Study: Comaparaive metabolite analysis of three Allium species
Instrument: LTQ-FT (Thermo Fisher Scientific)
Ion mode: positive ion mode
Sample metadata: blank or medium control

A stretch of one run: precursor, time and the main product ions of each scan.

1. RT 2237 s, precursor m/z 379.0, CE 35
310.0,313
311.0,999

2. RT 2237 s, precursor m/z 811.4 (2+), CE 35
308.2,31
665.7,59
666.5,75
680.1,484
681.0,105
722.6,100
727.8,46
728.6,26
736.6,999
737.5,148
787.9,93
788.7,89
793.4,63
801.7,63
994.5,35
1065.4,80
1066.5,40
1164.5,170
1165.5,93
1166.6,32
1221.6,76
1222.6,45

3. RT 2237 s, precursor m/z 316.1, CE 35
123.2,147
177.0,182
208.0,201
218.2,135
231.3,220
255.8,209
258.3,167
259.1,134
261.0,999
270.2,170
272.3,375
273.2,267
274.8,249
279.3,446
285.7,236
288.3,295
295.1,187
296.2,155
297.2,532
298.1,214
300.2,266
300.9,273

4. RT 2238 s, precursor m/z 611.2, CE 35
174.2,33
195.1,148
196.1,59
236.1,86
237.2,32
349.3,25
365.3,43
366.2,135
368.2,59
369.2,125
397.2,400
398.2,999
399.2,118
436.2,54
437.2,150
448.2,408
449.2,979
450.2,161
578.3,342
579.3,84
592.3,34
593.2,47

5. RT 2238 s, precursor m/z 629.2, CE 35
207.1,241
223.0,517
224.1,280
266.9,340
267.9,260
355.2,693
356.0,512
371.0,999
371.9,858
445.1,511
446.0,280
548.7,195
573.6,228
577.5,165
583.0,421
592.7,166
593.6,863
605.3,166
610.4,324
611.2,474
613.8,361
614.6,218

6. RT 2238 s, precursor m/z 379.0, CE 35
310.0,350
311.0,999

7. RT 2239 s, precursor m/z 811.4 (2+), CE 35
456.2,24
666.1,137
666.9,25
680.0,475
681.0,117
722.6,126
727.7,34
736.6,999
737.5,208
787.8,96
788.5,122
793.1,72
794.0,54
801.7,72
994.4,30
1065.5,63
1066.4,29
1164.5,171
1165.5,95
1166.6,34
1221.6,74
1222.6,51

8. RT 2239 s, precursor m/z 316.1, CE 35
179.1,97
214.1,84
224.7,95
229.5,110
235.4,96
250.2,105
254.7,107
255.4,127
261.0,999
270.2,228
272.9,450
274.2,302
275.0,167
278.9,88
286.1,108
287.3,127
297.6,379
299.9,145
301.2,193
302.7,104
307.0,265
308.1,228

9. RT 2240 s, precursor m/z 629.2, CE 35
207.1,252
223.1,521
224.2,151
267.1,350
355.1,354
356.2,846
371.0,737
372.0,999
429.2,106
430.0,197
445.0,232
446.0,631
549.1,319
583.4,152
592.9,120
593.8,325
605.0,126
605.7,253
610.3,617
611.3,329
613.7,252
614.8,116

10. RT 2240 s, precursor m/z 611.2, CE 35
192.1,27
195.1,123
196.3,58
224.2,31
236.1,72
237.2,49
365.2,56
366.2,139
368.2,66
369.2,98
397.2,432
398.3,951
399.3,144
435.4,37
436.3,65
437.2,148
448.2,430
449.2,999
450.3,157
578.2,364
579.2,60
593.2,43

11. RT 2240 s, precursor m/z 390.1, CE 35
254.8,84
290.4,95
298.1,127
308.1,999
316.1,75
321.9,119
335.0,90
343.3,162
344.2,189
346.2,75
347.2,96
348.2,79
349.2,139
354.1,134
361.1,133
367.8,87
371.3,431
372.1,464
373.0,194
374.9,163
376.0,267
380.6,233

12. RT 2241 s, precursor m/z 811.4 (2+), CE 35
308.3,30
665.9,92
666.5,64
680.1,476
681.1,116
722.4,62
723.1,80
736.6,999
737.5,202
787.8,126
788.6,139
793.2,70
794.0,49
801.7,47
994.5,39
1065.5,77
1066.5,38
1164.6,191
1165.6,111
1166.6,31
1221.6,72
1222.6,42

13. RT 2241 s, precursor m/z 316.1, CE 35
133.9,79
162.2,78
237.3,205
245.0,82
255.0,120
259.1,109
261.0,999
270.2,125
272.5,244
273.4,192
275.1,107
279.0,132
280.0,89
287.5,123
288.6,138
294.2,101
297.3,402
298.2,124
300.1,153
301.2,341
307.3,360
308.3,286

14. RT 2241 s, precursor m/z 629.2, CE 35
191.1,83
207.2,169
223.0,348
224.1,197
267.1,161
268.2,87
355.1,480
356.1,293
371.0,999
372.0,709
444.8,182
445.9,482
567.6,85
579.4,87
582.2,96
591.3,86
592.6,340
593.6,341
599.8,100
610.4,284
611.3,251
613.8,95

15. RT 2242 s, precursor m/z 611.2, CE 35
195.1,120
196.2,47
236.1,42
237.2,47
365.3,49
366.2,120
368.1,49
369.1,107
397.2,417
398.2,999
399.3,117
435.3,22
436.2,79
437.1,124
438.1,31
448.2,389
449.2,864
450.2,150
578.3,325
579.3,51
592.2,33
593.3,47

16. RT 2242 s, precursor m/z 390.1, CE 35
281.8,90
297.4,133
304.2,85
308.0,999
311.3,84
322.1,173
335.1,106
344.2,278
346.0,126
348.4,163
354.1,91
358.6,147
359.4,114
369.4,101
371.4,406
372.3,906
373.7,148
375.1,185
376.0,102
380.9,152
382.2,108
390.1,83

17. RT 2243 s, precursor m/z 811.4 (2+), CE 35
666.1,215
679.8,421
680.5,495
722.6,203
723.5,55
727.8,72
736.3,894
737.0,999
738.0,49
788.1,292
789.1,86
793.1,98
794.2,57
801.7,110
994.4,52
1065.5,95
1066.5,59
1164.5,252
1165.6,147
1166.6,43
1221.6,108
1222.6,71

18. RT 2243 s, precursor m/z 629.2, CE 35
207.2,323
223.0,343
267.1,225
355.1,420
356.1,545
370.1,168
370.9,608
372.0,999
429.9,129
443.0,88
445.0,169
446.0,488
548.7,137
569.4,81
576.4,142
582.8,123
583.9,126
593.1,301
593.8,290
610.2,180
611.1,420
614.0,135

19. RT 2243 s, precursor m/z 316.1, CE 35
133.0,133
190.1,100
218.2,95
246.1,94
254.2,91
255.3,115
256.6,91
258.4,97
261.0,999
271.2,89
273.0,113
279.1,261
284.4,131
286.3,265
287.8,339
294.1,529
297.5,666
298.3,132
300.1,338
300.9,225
306.7,361
308.1,360

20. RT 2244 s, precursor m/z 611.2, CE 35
174.2,26
195.1,102
196.1,73
236.1,69
237.2,55
365.2,45
366.3,126
367.3,34
368.2,40
369.3,116
397.3,421
398.2,999
399.3,148
435.3,27
436.2,66
437.2,124
448.2,459
449.2,998
450.2,182
578.2,360
579.3,85
593.2,47

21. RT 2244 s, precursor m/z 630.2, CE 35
223.2,300
269.1,183
355.2,334
356.0,231
357.0,593
370.9,999
372.2,680
373.1,921
431.0,216
445.0,183
446.3,392
447.2,238
485.1,199
544.9,148
584.0,497
594.8,365
597.4,161
606.6,140
611.4,233
612.3,463
614.8,294
615.9,472

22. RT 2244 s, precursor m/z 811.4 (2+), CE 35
308.2,32
666.1,139
680.1,439
681.0,99
722.6,113
723.7,29
727.6,34
736.6,999
737.5,224
788.1,179
789.0,46
793.1,75
793.9,43
801.8,68
994.5,50
1065.6,85
1066.5,36
1164.5,163
1165.6,109
1166.7,41
1221.5,70
1222.6,35

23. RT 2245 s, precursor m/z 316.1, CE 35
174.4,115
177.3,90
223.8,101
243.3,97
251.0,120
260.9,999
267.5,108
270.3,84
273.0,194
276.3,73
276.9,115
279.1,172
280.7,289
288.1,362
294.1,117
297.3,184
298.2,128
300.2,99
301.1,86
302.1,84
305.0,97
308.1,249

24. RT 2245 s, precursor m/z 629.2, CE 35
207.3,222
208.1,145
223.0,503
224.0,176
267.2,166
268.1,154
355.0,710
356.1,848
370.9,999
371.9,931
428.7,129
429.9,195
444.9,335
445.9,433
583.1,134
592.6,357
593.7,359
605.7,194
610.3,581
611.3,484
613.8,256
614.9,159

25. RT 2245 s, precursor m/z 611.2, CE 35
195.1,151
196.1,54
236.1,73
237.1,50
365.3,56
366.3,126
367.3,39
368.2,36
369.2,98
397.3,390
398.2,999
399.2,135
435.1,41
436.2,65
437.2,114
448.2,445
449.2,979
450.3,157
578.3,273
579.2,52
592.2,29
593.3,56

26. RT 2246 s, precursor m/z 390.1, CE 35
159.1,86
164.4,93
165.2,93
207.0,85
223.4,87
272.0,59
276.3,123
296.9,164
298.2,113
308.0,999
321.7,114
331.2,81
335.0,112
344.0,118
346.2,95
349.1,145
371.3,331
372.5,619
374.5,205
375.2,128
383.7,66
384.4,55

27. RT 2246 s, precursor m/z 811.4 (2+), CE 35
308.2,51
666.1,197
680.1,847
681.1,136
722.7,185
727.7,65
736.3,909
737.1,999
738.0,62
788.1,317
789.1,55
792.8,59
793.6,113
801.7,90
994.4,83
1065.5,106
1066.6,62
1164.5,278
1165.5,149
1166.5,58
1221.6,97
1222.6,79

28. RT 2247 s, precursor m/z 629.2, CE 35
207.2,295
208.3,90
223.0,304
267.0,184
268.1,150
281.2,161
355.2,478
356.1,292
370.9,514
372.0,999
430.1,121
444.8,151
445.8,175
548.8,139
579.9,158
583.7,137
592.8,288
593.6,300
605.8,162
610.3,331
611.2,371
613.8,136

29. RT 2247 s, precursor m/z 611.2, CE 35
174.2,29
195.2,118
196.1,75
236.3,59
237.2,35
365.3,54
366.3,92
367.2,40
368.2,64
369.2,101
397.3,435
398.3,999
399.4,122
436.2,73
437.2,151
448.2,394
449.2,975
450.3,154
578.2,323
579.3,93
592.3,37
593.3,80

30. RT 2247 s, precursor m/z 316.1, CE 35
106.4,165
197.2,200
230.6,191
235.2,183
242.4,241
249.9,148
260.9,999
270.0,190
271.1,149
272.1,216
273.0,842
274.9,227
283.0,259
287.3,254
289.0,297
297.4,527
298.0,230
300.2,604
301.1,219
307.3,312
308.3,567
309.0,326

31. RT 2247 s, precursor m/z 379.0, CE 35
310.0,320
311.0,999

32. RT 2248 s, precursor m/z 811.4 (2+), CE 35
665.8,55
666.7,59
679.8,293
680.6,269
722.4,56
723.1,89
727.6,58
728.5,30
736.6,999
737.5,146
788.0,107
788.6,97
793.2,90
801.6,73
994.5,38
1065.5,65
1066.4,41
1164.5,137
1165.5,97
1166.5,42
1221.6,50
1222.7,41

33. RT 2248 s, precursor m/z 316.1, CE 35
148.4,135
151.2,197
246.1,149
249.8,191
252.3,387
258.1,188
260.5,584
261.1,999
270.3,277
271.7,250
273.1,670
275.0,181
279.2,455
286.1,512
288.1,504
290.7,291
294.4,509
297.2,670
298.4,696
300.1,473
302.4,190
306.5,570

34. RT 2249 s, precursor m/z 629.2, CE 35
207.1,314
223.0,492
224.1,244
251.1,104
267.1,191
355.2,374
356.0,413
371.2,999
372.0,935
389.0,147
389.8,128
444.9,167
446.0,447
543.4,115
582.1,167
582.9,168
592.5,120
593.7,262
610.4,315
611.4,386
612.3,112
614.1,214

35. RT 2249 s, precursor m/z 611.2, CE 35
174.2,27
195.1,134
196.2,64
236.1,57
237.2,41
365.3,55
366.3,97
367.3,36
368.2,59
369.2,78
397.3,459
398.3,999
399.2,139
436.3,54
437.2,118
448.3,476
449.3,994
450.3,160
578.4,340
579.4,66
592.3,38
593.2,32

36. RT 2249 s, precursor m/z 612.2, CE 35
195.1,100
196.2,91
197.1,62
366.3,109
367.3,106
368.3,70
369.2,99
370.2,105
397.3,353
398.2,680
399.2,902
400.3,91
437.2,101
438.3,123
448.2,183
449.2,639
450.2,999
451.2,134
578.5,84
579.3,372
593.5,83
594.3,61

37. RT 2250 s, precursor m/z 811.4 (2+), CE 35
665.8,109
666.6,116
680.1,573
680.8,157
681.5,42
722.7,162
723.6,46
727.7,43
736.3,674
737.1,999
788.1,240
789.1,82
793.6,79
801.8,95
994.5,52
1065.5,88
1066.6,45
1164.6,174
1165.5,149
1166.5,53
1221.6,72
1222.6,66

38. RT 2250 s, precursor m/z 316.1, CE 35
144.0,318
200.2,275
222.0,193
246.3,209
260.9,999
269.2,177
270.1,263
271.7,378
272.8,831
278.9,288
284.6,233
286.2,169
287.1,170
288.1,173
292.6,209
295.9,245
297.1,654
298.1,626
301.1,240
302.1,207
306.5,338
308.3,610

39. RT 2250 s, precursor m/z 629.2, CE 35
207.2,218
223.0,381
224.0,142
267.1,191
268.0,116
342.1,117
355.0,534
356.1,276
371.0,999
372.0,904
429.9,175
445.0,371
445.9,448
527.7,113
536.8,118
577.1,129
582.9,250
592.1,117
593.2,492
593.9,208
610.2,334
611.3,259

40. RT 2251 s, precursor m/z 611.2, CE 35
195.2,135
196.1,57
236.1,65
237.1,41
337.3,21
365.3,79
366.3,127
367.3,44
368.2,61
369.2,100
397.3,443
398.3,999
399.3,134
436.3,75
437.3,115
448.2,417
449.2,929
450.2,184
578.4,364
579.3,74
592.4,30
593.4,45

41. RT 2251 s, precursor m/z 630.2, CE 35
223.1,431
225.1,242
355.0,447
355.9,343
357.1,564
371.0,634
371.9,436
373.0,999
430.6,246
436.2,191
447.0,321
485.1,168
578.5,177
584.0,315
593.5,232
594.7,681
599.9,210
611.2,221
612.2,437
613.3,158
615.1,286
615.8,630

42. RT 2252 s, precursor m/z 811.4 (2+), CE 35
308.3,22
665.9,89
666.6,79
680.1,464
681.0,106
722.6,119
723.5,25
728.1,28
736.6,999
737.5,209
788.2,194
789.1,49
793.5,78
801.8,80
994.5,34
1065.5,82
1066.5,43
1164.6,168
1165.6,101
1166.6,35
1221.5,76
1222.6,52

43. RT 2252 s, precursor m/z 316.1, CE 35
133.0,167
150.8,475
162.0,180
217.3,327
229.2,139
249.8,366
255.4,292
259.0,292
260.1,639
261.0,999
268.2,251
272.9,846
279.2,181
284.5,215
287.9,466
293.6,275
295.3,156
297.2,884
298.1,820
300.3,426
306.9,151
307.8,551

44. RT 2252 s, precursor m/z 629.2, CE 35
207.0,177
223.1,396
224.1,218
267.3,108
268.2,148
355.1,378
356.1,334
370.9,999
372.0,852
415.0,108
444.9,206
445.9,281
549.1,89
583.2,115
585.7,109
592.7,171
593.6,269
596.9,99
609.9,157
610.7,308
611.3,200
621.3,86

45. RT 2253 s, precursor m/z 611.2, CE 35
195.0,118
196.2,40
236.2,59
237.2,36
365.3,65
366.2,120
367.3,34
368.3,49
369.2,66
397.2,422
398.2,902
399.3,143
435.4,35
436.3,70
437.2,101
448.2,361
449.2,999
450.2,131
578.2,320
579.3,90
592.4,30
593.3,41

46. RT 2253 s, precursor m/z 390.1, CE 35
269.1,143
280.2,173
283.3,198
297.8,186
308.1,999
322.0,406
329.4,156
332.6,158
334.1,155
343.1,175
344.2,666
354.0,343
358.9,246
360.1,324
361.7,207
362.3,135
371.3,714
372.4,872
374.4,176
375.1,307
375.9,208
383.2,140

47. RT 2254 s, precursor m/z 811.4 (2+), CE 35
666.1,114
666.9,29
679.8,333
680.6,329
722.4,70
723.1,77
727.7,65
736.6,999
737.5,199
787.9,112
788.6,109
793.1,45
801.5,28
802.1,41
994.4,46
1065.5,75
1066.5,50
1164.5,142
1165.5,85
1166.7,36
1221.5,70
1222.6,51

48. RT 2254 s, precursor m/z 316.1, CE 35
162.2,321
216.8,372
250.2,771
252.3,351
258.8,282
260.5,605
261.1,788
263.3,362
270.2,451
271.2,430
273.1,999
274.2,339
278.7,254
279.4,295
287.1,458
288.1,262
294.1,446
295.2,366
297.2,362
298.2,630
300.2,506
306.7,401

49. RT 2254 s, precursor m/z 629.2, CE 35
207.0,337
223.1,284
224.2,295
267.2,223
268.1,123
355.1,353
356.0,421
371.0,850
372.0,999
445.0,167
446.0,321
569.2,95
582.9,136
593.0,351
593.6,330
597.0,112
605.8,147
610.3,600
611.2,189
613.9,111
617.2,88
619.7,109

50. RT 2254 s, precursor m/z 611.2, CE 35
195.0,127
196.2,78
236.2,69
237.2,38
365.2,46
366.2,107
368.3,51
369.2,83
381.4,36
397.2,470
398.3,995
399.4,133
436.3,64
437.2,124
448.2,387
449.2,999
450.2,164
577.6,35
578.3,280
579.3,55
592.3,36
593.3,36

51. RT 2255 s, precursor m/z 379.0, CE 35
310.0,345
311.0,999

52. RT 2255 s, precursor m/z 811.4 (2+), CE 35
665.9,63
666.6,73
679.8,244
680.6,322
722.7,130
723.6,25
727.8,47
736.6,999
737.5,168
787.9,87
788.6,114
793.1,59
794.0,50
801.7,63
994.5,33
1065.4,78
1066.5,29
1164.6,168
1165.6,108
1166.6,29
1221.5,60
1222.6,36

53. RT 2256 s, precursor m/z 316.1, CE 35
174.0,101
199.2,325
204.3,178
257.4,104
259.0,93
261.0,999
263.1,108
269.1,120
271.4,157
273.1,489
274.2,173
275.1,216
279.0,419
287.9,420
290.8,129
294.4,131
297.3,360
298.1,176
300.2,502
301.2,179
307.4,543
308.2,481

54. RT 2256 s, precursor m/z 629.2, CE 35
207.1,334
208.3,114
223.0,463
224.0,284
267.2,141
268.1,150
355.1,584
356.1,393
371.0,999
372.1,971
445.0,407
445.9,406
482.9,108
549.1,148
582.8,164
583.5,125
592.6,308
593.7,473
610.4,287
611.2,322
612.5,110
614.0,100

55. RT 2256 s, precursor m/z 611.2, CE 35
174.1,30
195.1,141
196.2,69
236.2,49
237.1,35
365.4,66
366.3,108
367.3,35
368.2,50
369.2,130
397.2,498
398.2,999
399.3,118
436.1,74
437.2,113
448.2,458
449.2,970
450.3,131
578.3,363
579.3,72
592.2,32
593.2,48

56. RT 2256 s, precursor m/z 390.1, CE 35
149.1,117
165.1,169
253.7,86
273.4,168
297.5,212
298.2,227
308.0,999
309.3,147
322.1,223
330.0,155
335.2,141
343.8,419
347.0,200
348.8,89
360.1,93
361.1,192
362.1,219
366.9,135
371.5,632
372.2,971
373.5,82
374.4,143

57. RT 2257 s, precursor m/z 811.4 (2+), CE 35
665.8,62
666.6,64
680.1,443
681.0,101
722.7,130
723.4,27
727.9,46
736.6,999
737.6,134
788.1,183
789.1,47
793.1,49
793.9,31
801.7,56
994.4,27
1065.5,56
1066.5,35
1164.5,149
1165.5,87
1166.6,21
1221.6,45
1222.5,34

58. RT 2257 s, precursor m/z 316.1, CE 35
134.2,74
158.2,110
207.3,77
213.3,81
223.1,147
236.2,73
250.0,135
251.4,71
255.4,102
261.0,999
262.2,118
272.9,186
273.8,155
279.0,163
287.3,246
288.4,387
294.9,120
297.4,453
298.3,220
300.3,288
306.7,221
307.7,105

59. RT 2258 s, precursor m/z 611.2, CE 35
195.1,141
196.2,59
236.2,63
237.2,37
337.2,29
365.3,72
366.3,141
367.3,27
368.4,57
369.3,111
397.3,417
398.2,996
399.2,147
436.2,65
437.2,106
448.2,432
449.2,999
450.3,142
578.3,341
579.2,63
592.3,30
593.2,27

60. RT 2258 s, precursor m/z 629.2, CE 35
207.1,215
208.1,160
223.1,484
224.1,185
267.0,202
268.0,206
355.0,286
356.1,646
371.0,958
372.0,999
429.2,183
430.0,183
444.9,288
446.1,426
451.0,123
541.8,116
592.8,327
593.6,463
605.8,127
609.7,174
610.6,317
611.3,345

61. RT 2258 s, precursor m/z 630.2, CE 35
222.9,166
267.1,207
269.2,132
355.1,206
356.0,116
357.2,463
370.9,377
372.0,254
373.0,999
431.3,165
446.8,304
482.8,125
485.0,141
583.9,172
593.3,231
594.5,650
606.4,160
611.3,500
612.3,507
613.8,120
614.9,322
615.9,165

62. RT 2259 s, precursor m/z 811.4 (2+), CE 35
666.1,133
680.1,518
681.1,85
722.6,134
723.5,35
727.6,48
736.6,999
737.5,174
787.8,103
788.6,139
793.2,81
793.9,55
801.4,37
802.1,63
994.4,37
1065.5,84
1066.5,36
1164.6,151
1165.5,116
1166.5,37
1221.6,70
1222.6,32

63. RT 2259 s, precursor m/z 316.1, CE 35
106.2,108
172.1,97
212.9,140
219.1,110
232.3,135
261.0,999
269.2,132
271.3,125
272.4,359
273.4,127
274.4,412
275.2,139
279.0,278
283.4,109
288.3,367
294.7,115
295.4,116
297.4,301
298.4,143
300.1,228
306.4,173
307.6,123
